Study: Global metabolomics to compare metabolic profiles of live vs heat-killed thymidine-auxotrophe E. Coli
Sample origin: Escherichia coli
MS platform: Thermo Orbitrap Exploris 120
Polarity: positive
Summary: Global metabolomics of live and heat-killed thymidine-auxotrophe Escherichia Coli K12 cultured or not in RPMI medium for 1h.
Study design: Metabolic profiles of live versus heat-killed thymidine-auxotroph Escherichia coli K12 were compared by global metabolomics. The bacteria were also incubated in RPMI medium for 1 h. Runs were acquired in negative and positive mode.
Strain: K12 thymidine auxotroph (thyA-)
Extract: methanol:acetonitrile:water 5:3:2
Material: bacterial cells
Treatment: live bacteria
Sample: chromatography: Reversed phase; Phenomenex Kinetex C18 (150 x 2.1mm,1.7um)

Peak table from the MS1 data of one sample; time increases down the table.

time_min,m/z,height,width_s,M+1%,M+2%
3.57,112.051,5.3e4,8,-,-
3.57,143.082,4.3e4,7,-,-
3.57,719.574,4.1e4,5,-,-
3.57,248.114,3.6e4,5,-,-
3.57,270.146,3.6e4,7,-,-
3.57,228.124,3.6e4,2,-,-
3.57,686.202,3.6e4,7,-,-
3.57,156.113,3.4e4,6,-,-
3.57,166.117,3.4e4,12,-,-
3.57,87.055,3.1e4,5,-,-
3.57,194.092,3.0e4,6,-,-
3.57,268.131,2.9e4,2,-,-
3.57,97.076,7.9e5,4,-,-
3.57,153.114,4.6e5,8,8,-
3.57,148.087,1.2e5,13,-,-
3.57,219.135,8.5e4,11,-,-
3.57,76.039,8.3e4,5,-,-
3.57,126.066,5.8e4,7,-,-
3.57,162.103,5.1e4,5,-,-
3.57,110.522,3.5e4,14,-,-
3.57,142.061,3.3e4,6,-,-
3.57,102.075,3.1e4,2,-,-
3.58,190.109,2.2e5,12,-,-
3.58,214.109,7.4e4,3,-,-
3.58,243.136,6.4e4,12,-,-
3.58,164.118,6.0e4,7,-,-
3.58,174.090,5.9e4,8,-,-
3.58,121.076,3.7e4,6,-,-
3.58,125.083,3.5e4,14,-,-
3.58,162.086,3.4e4,11,-,-
3.58,112.063,3.1e4,5,-,-
3.58,613.182,9.9e4,11,-,-
3.58,145.954,5.9e4,17,-,-
3.58,174.077,5.2e4,7,-,-
3.58,79.029,4.6e4,36,-,-
3.58,158.092,3.8e4,11,-,-
3.58,119.528,3.3e4,2,-,-
3.58,382.333,3.2e4,4,-,-
3.59,160.074,1.2e5,7,-,-
3.59,165.077,9.7e4,7,-,-
3.59,155.118,5.8e4,11,-,-
3.59,100.059,5.2e4,12,-,-
3.59,211.119,3.3e4,21,-,-
3.59,186.077,4.2e4,9,-,-
3.59,108.068,4.0e4,6,-,-
3.59,207.124,4.0e4,8,-,-
3.59,182.022,3.0e4,5,-,-
3.60,186.981,7.3e5,5,-,-
3.60,142.134,4.6e4,9,-,-
3.60,129.102,3.0e4,6,-,-
3.60,112.520,1.3e5,4,-,-
3.60,245.151,6.3e4,7,-,-
3.60,235.167,4.1e4,10,-,-
3.60,184.108,3.5e4,9,-,-
3.60,100.014,3.2e4,4,-,-
3.60,374.882,3.0e4,4,-,-
3.61,208.119,5.6e4,7,-,-
3.61,203.104,4.6e4,30,-,-
3.61,272.162,3.1e4,5,-,-
3.61,205.145,3.0e4,6,-,-
3.61,113.107,9.5e4,8,-,-
3.62,125.107,8.3e4,8,-,-
3.62,301.176,3.0e4,3,-,-
3.63,70.065,5.4e4,2,-,-
3.63,261.131,4.3e4,56,-,-
3.63,423.252,3.3e4,1,-,-
3.64,340.357,9.6e4,4,-,-
3.64,80.037,8.4e4,20,-,-
3.64,214.141,5.3e4,34,-,-
3.65,532.411,8.8e4,4,-,-
3.65,112.520,6.4e4,2,-,-
3.65,121.076,3.0e4,2,-,-
3.66,670.468,7.2e4,3,-,-
3.67,110.071,6.7e5,4,6,-
3.67,531.408,2.3e5,5,-,-
3.67,175.098,1.5e5,2,-,-
3.67,202.109,1.1e5,6,-,-
3.67,366.373,1.0e5,4,-,-
3.67,164.043,8.8e4,12,-,-
3.67,553.390,4.4e5,6,37,-
3.67,675.424,5.9e4,4,-,-
3.67,773.274,4.9e4,4,-,-
3.68,326.877,2.5e5,4,-,-
3.68,576.466,1.1e5,4,47,-
3.68,118.123,8.6e4,3,-,-
3.68,530.839,8.6e4,4,-,-
3.68,569.381,8.4e4,7,-,-
3.68,698.500,7.5e4,4,57,-
3.68,547.399,6.2e4,7,-,-
3.68,394.864,5.2e4,4,-,-
3.68,369.429,4.8e4,6,-,-
3.68,318.845,4.4e4,4,-,-
3.68,746.600,3.7e4,4,-,-
3.68,671.472,3.1e4,3,-,-
3.68,462.852,1.1e5,3,-,-
3.68,320.864,9.5e4,4,-,-
3.68,105.043,4.7e4,6,-,-
3.68,75.100,4.4e4,4,-,-
3.68,311.929,3.9e4,2,-,-
3.68,447.904,3.3e4,2,-,-
3.69,430.914,7.4e5,4,7,-
3.69,184.889,1.4e5,5,-,-
3.69,714.506,1.2e5,4,-,-
3.69,243.942,1.2e5,4,-,-
3.69,316.848,1.1e5,4,-,-
3.69,772.274,6.9e4,3,-,-
3.69,274.881,6.8e4,3,-,-
3.69,148.935,6.1e4,4,-,-
3.69,920.583,6.1e4,4,-,-
3.69,456.839,5.1e4,3,-,-
3.69,446.810,4.5e4,3,-,-
3.69,379.916,4.4e4,3,-,-
3.69,777.584,4.1e4,6,-,-
3.69,298.882,4.1e4,4,-,-
3.69,727.509,4.0e4,6,-,-
3.69,684.804,3.8e4,2,-,-
3.69,310.835,3.7e4,2,-,-
3.69,588.798,3.6e4,3,-,-
3.69,846.574,3.3e4,3,-,-
3.69,352.898,5.1e5,3,-,-
3.69,284.910,3.0e5,4,-,-
3.69,229.137,2.6e5,53,-,-
3.69,566.889,2.5e5,3,-,-
3.69,741.524,2.3e5,5,-,-
3.69,556.860,2.0e5,3,-,-
3.69,164.143,1.9e5,56,-,-
3.69,148.112,1.4e5,30,-,-
3.69,131.082,1.4e5,5,-,-
3.69,766.536,1.3e5,5,41,-
3.69,252.876,1.1e5,5,-,-
3.69,546.831,1.1e5,3,-,-
3.69,490.869,9.5e4,3,-,-
3.69,108.081,7.4e4,19,-,-
3.69,190.159,7.2e4,6,-,-
3.69,242.848,6.7e4,3,-,-
3.69,520.810,6.1e4,3,-,-
3.69,306.819,5.8e4,2,-,-
3.69,192.138,5.7e4,6,-,-
3.69,598.827,5.7e4,2,-,-
3.69,694.530,5.6e4,5,-,-
3.69,616.816,5.2e4,2,-,-
3.69,918.576,4.7e4,4,-,-
3.69,164.120,4.5e4,2,-,-
3.69,86.097,4.5e4,4,-,-
3.69,750.793,3.7e4,1,-,-
3.69,151.123,3.1e4,1,-,-
3.69,116.144,5.4e5,4,6,-
3.69,176.143,5.0e5,85,15,-
3.69,218.920,4.7e5,4,-,-
3.69,498.901,3.9e5,3,-,-
3.69,488.873,3.5e5,3,-,-
3.69,354.895,1.7e5,3,-,-
3.69,478.844,1.6e5,3,-,-
3.69,342.869,1.6e5,3,-,-
3.69,242.925,1.6e5,3,-,-
3.69,141.102,1.6e5,33,-,-
3.69,624.848,1.4e5,2,-,-
3.69,412.853,1.2e5,3,-,-
3.69,174.128,1.2e5,91,-,-
3.69,206.894,1.1e5,4,-,-
3.69,480.841,1.0e5,2,-,-
3.69,692.835,9.7e4,2,-,-
3.69,702.864,9.5e4,2,-,-
3.69,344.866,8.6e4,3,-,-
3.69,208.891,8.1e4,3,-,-
3.69,749.548,8.0e4,5,68,-
3.69,388.851,7.8e4,3,-,-
3.69,614.819,7.8e4,3,-,-
3.69,452.823,6.9e4,4,-,-
3.69,107.967,6.8e4,6,-,-
3.69,167.118,6.7e4,4,-,-
3.69,548.828,6.6e4,3,-,-
3.69,82.945,6.4e4,4,-,-
3.69,682.806,6.3e4,2,-,-
3.69,751.589,6.3e4,4,-,-
3.69,239.175,6.2e4,3,-,-
3.69,626.845,5.9e4,2,-,-
3.69,400.827,5.4e4,2,-,-
3.69,770.851,5.1e4,3,-,-
3.69,470.812,5.0e4,2,-,-
3.69,164.107,4.9e4,8,-,-
3.69,536.802,4.9e4,2,-,-
3.69,468.815,4.5e4,2,-,-
3.69,332.840,4.4e4,2,-,-
3.69,84.737,4.4e4,4,-,-
3.69,171.993,4.0e4,2,-,-
3.69,215.125,4.0e4,32,-,-
3.69,310.913,3.8e4,3,-,-
3.69,514.797,3.5e4,3,-,-
3.69,84.514,3.2e4,3,-,-
3.69,166.123,3.1e4,9,-,-
3.70,420.885,5.0e5,3,8,35
3.70,782.601,3.3e5,5,64,-
3.70,692.524,3.0e5,5,-,-
3.70,136.112,2.7e5,57,-,-
3.70,757.609,2.2e5,4,-,-
3.70,780.594,2.2e5,4,79,-
3.70,410.856,1.9e5,3,-,-
3.70,121.966,1.7e5,5,-,-
3.70,223.180,1.6e5,3,-,-
3.70,368.425,1.5e5,8,-,-
3.70,634.877,1.5e5,3,-,-
3.70,194.118,1.5e5,4,-,-
3.70,852.595,1.3e5,4,31,68
3.70,850.589,1.1e5,4,65,-
3.70,123.964,1.1e5,4,-,-
3.70,103.956,9.6e4,3,-,-
3.70,779.590,7.7e4,6,-,-
3.70,558.857,7.2e4,3,-,-
3.70,232.897,6.9e4,3,-,-
3.70,848.582,6.9e4,3,82,-
3.70,135.067,6.7e4,3,-,-
3.70,257.168,6.4e4,3,-,-
3.70,471.105,5.9e4,3,-,-
3.70,378.822,5.2e4,3,-,-
3.70,844.570,4.7e4,4,-,-
3.70,446.888,4.7e4,2,-,-
3.70,378.900,4.5e4,3,-,-
3.70,334.837,4.3e4,1,-,-
3.70,411.304,4.0e4,2,-,-
3.70,210.112,4.0e4,1,-,-
3.70,178.123,3.9e4,2,-,-
3.70,898.478,3.8e4,4,-,-
3.70,392.288,3.2e4,1,-,-
3.70,510.781,3.1e4,2,-,-
3.70,774.574,2.9e4,3,-,-
3.70,740.521,5.9e5,6,-,-
3.70,758.612,5.5e5,5,71,-
3.70,784.608,4.6e5,4,26,58
3.70,756.606,2.4e5,6,-,-
3.70,762.503,2.3e5,4,48,-
3.70,730.610,2.1e5,6,-,-
3.70,734.471,1.9e5,4,38,26
3.70,729.607,1.7e5,5,-,-
3.70,744.592,1.4e5,7,65,-
3.70,82.294,1.4e5,5,-,-
3.70,755.602,1.2e5,5,-,-
3.70,178.159,9.0e4,15,-,-
3.70,830.490,8.1e4,2,53,-
3.70,752.592,7.8e4,5,-,-
3.70,742.527,7.0e4,3,-,-
3.70,788.518,6.8e4,3,-,-
3.70,721.580,6.1e4,5,-,-
3.70,802.459,5.6e4,3,-,-
3.70,842.565,5.5e4,3,-,-
3.70,693.615,5.1e4,8,-,-
3.70,748.579,5.0e4,5,-,-
3.70,749.582,4.6e4,5,-,-
3.70,748.486,4.1e4,5,-,-
3.70,404.236,3.5e4,8,-,-
3.70,167.154,3.1e4,5,-,-
3.70,200.143,3.1e4,8,-,-
3.71,223.988,7.8e5,1,-,-
3.71,118.086,6.9e5,2,-,-
3.71,413.266,2.2e5,3,31,-
3.71,115.050,1.8e5,1,-,-
3.71,754.599,1.2e5,5,-,-
3.71,715.509,5.9e4,4,-,-
3.71,765.655,4.7e4,5,-,-
3.71,156.042,4.5e4,1,-,-
3.71,840.559,4.4e4,4,-,-
3.71,768.667,4.0e4,3,-,-
3.71,126.066,3.6e4,4,-,-
3.71,140.068,6.3e5,2,-,-
3.71,87.092,3.1e5,3,-,-
3.71,140.118,1.4e5,3,-,-
3.71,158.096,1.0e5,2,-,-
3.71,725.594,9.6e4,4,-,-
3.71,778.587,9.0e4,4,-,-
3.71,753.596,8.4e4,6,-,-
3.71,481.872,7.4e4,1,-,-
3.71,549.860,5.2e4,1,-,-
3.71,766.659,4.7e4,4,-,-
3.71,204.175,4.4e4,14,-,-
3.72,734.624,6.4e5,6,-,-
3.72,735.627,5.0e5,6,-,-
3.72,397.324,3.4e5,2,19,-
3.72,732.617,3.2e5,7,-,-
3.72,733.621,3.2e5,5,-,-
3.72,249.915,1.8e5,1,-,-
3.72,222.954,1.7e5,1,-,-
3.72,345.898,1.6e5,1,-,-
3.72,413.885,1.4e5,1,-,-
3.72,391.284,1.3e5,3,-,-
3.72,304.300,1.3e5,1,-,-
3.72,693.528,1.3e5,6,-,-
3.72,277.910,1.3e5,2,-,-
3.72,82.071,1.2e5,4,-,-
3.72,230.248,1.1e5,1,-,-
3.72,317.903,1.1e5,1,-,-
3.72,335.869,7.9e4,1,-,-
3.72,79.838,6.9e4,4,-,-
3.72,81.848,6.2e4,4,-,-
3.72,82.183,5.8e4,4,-,-
3.72,335.306,4.5e4,2,-,-
3.72,244.181,7.0e5,1,16,-
3.72,744.554,4.3e5,5,41,12
3.72,221.201,4.0e5,2,-,-
3.72,270.196,3.9e5,1,-,-
3.72,238.907,2.9e5,1,-,-
3.72,381.330,2.1e5,5,30,-
3.72,247.217,1.6e5,1,-,-
3.72,374.882,1.6e5,1,-,-
3.72,296.866,1.4e5,1,-,-
3.72,233.201,1.3e5,1,-,-
3.72,308.890,1.2e5,1,-,-
3.72,723.587,1.0e5,3,-,-
3.72,207.186,8.5e4,2,-,-
3.72,442.870,8.2e4,1,-,-
3.73,216.150,4.2e5,1,-,-
3.73,306.895,3.8e5,2,-,-
3.73,242.165,3.6e5,2,-,-
3.73,145.170,2.5e5,1,-,-
3.73,409.271,1.6e5,3,-,-
3.73,240.903,1.2e5,2,-,-
3.73,211.946,1.1e5,2,-,-
3.73,224.988,4.7e5,6,-,-
3.73,315.929,2.9e5,2,-,-
3.73,763.607,2.5e5,2,43,-
3.73,69.993,2.4e5,1,-,-
3.73,388.342,2.3e5,2,-,-
3.73,401.320,1.9e5,2,-,-
3.73,401.821,1.7e5,1,-,-
3.73,79.997,1.4e5,1,-,-
3.73,368.948,7.0e4,1,-,-
3.74,354.932,7.0e5,3,23,-
3.74,169.046,4.5e5,2,-,-
3.74,182.962,4.0e5,5,-,-
3.74,221.994,2.7e5,6,-,-
3.74,257.939,2.1e5,1,-,-
3.74,343.924,2.0e5,3,-,-
3.74,298.966,1.8e5,1,-,-
3.74,402.323,1.7e5,2,77,-
3.74,403.326,1.6e5,1,-,-
3.74,128.019,1.6e5,2,-,-
3.74,727.600,1.5e5,5,-,-
3.74,361.873,1.5e5,1,-,-
3.74,317.925,1.3e5,2,-,-
3.74,726.597,1.3e5,5,-,-
3.74,359.877,1.2e5,2,-,-
3.74,332.916,7.7e5,2,-,-
3.74,334.912,5.8e5,2,-,-
3.74,113.518,5.2e5,4,-,-
3.74,291.890,5.1e5,2,-,-
3.74,293.885,4.5e5,2,-,-
3.74,187.981,4.4e5,3,-,-
3.74,78.999,4.2e5,4,-,-
3.74,132.032,4.1e5,3,-,-
3.74,134.530,3.1e5,4,-,-
3.74,494.812,2.4e5,4,-,-
3.74,324.883,2.2e5,1,-,-
3.74,176.954,2.2e5,4,-,-
3.74,246.161,2.0e5,2,-,-
3.74,275.912,1.6e5,2,-,-
3.74,357.877,1.6e5,1,-,-
3.74,546.489,1.5e5,4,-,-
3.74,227.015,1.3e5,2,-,-
3.74,133.033,7.8e5,3,-,-
3.74,68.993,7.8e5,1,-,-
3.74,92.504,7.0e5,5,-,-
3.74,228.008,6.9e5,3,-,-
3.74,123.040,5.6e5,2,-,-
3.74,94.547,5.3e5,2,-,-
3.74,388.795,5.0e5,2,43,-
3.74,373.717,4.7e5,2,-,-
3.74,387.733,4.6e5,2,51,-
3.74,418.298,4.4e5,4,52,-
3.74,389.799,4.1e5,2,-,-
3.74,419.300,4.0e5,2,78,-
3.74,378.746,3.8e5,2,-,-
3.74,309.900,3.7e5,1,-,-
3.74,133.031,3.5e5,2,-,-
3.74,273.917,3.5e5,1,-,-
3.74,145.981,3.2e5,3,-,-
3.74,152.047,3.0e5,3,-,-
3.74,92.006,3.0e5,1,-,-
3.74,390.802,2.9e5,2,-,-
3.74,296.966,2.8e5,2,-,-
3.74,74.032,2.8e5,2,-,-
3.74,215.983,2.8e5,2,-,-
3.74,408.246,2.6e5,2,-,-
3.74,176.952,2.6e5,3,-,-
3.74,102.553,2.6e5,3,-,-
3.74,114.518,2.5e5,4,-,-
3.74,364.730,2.5e5,2,-,-
3.74,158.972,2.4e5,2,-,-
3.74,416.291,2.3e5,2,70,-
3.74,190.490,2.2e5,2,-,-
3.74,416.374,2.0e5,3,-,-
3.74,314.944,1.9e5,1,-,-
3.74,374.715,1.9e5,2,-,-
3.74,336.908,1.7e5,2,-,-
3.74,410.312,1.6e5,2,-,-
3.74,411.820,1.6e5,2,-,-
3.74,178.949,1.6e5,2,-,-
3.74,133.030,1.4e5,3,-,-
3.74,421.300,1.2e5,1,-,-
3.75,185.997,7.2e5,3,-,-
3.75,112.517,7.2e5,4,-,-
3.75,153.993,7.1e5,2,-,-
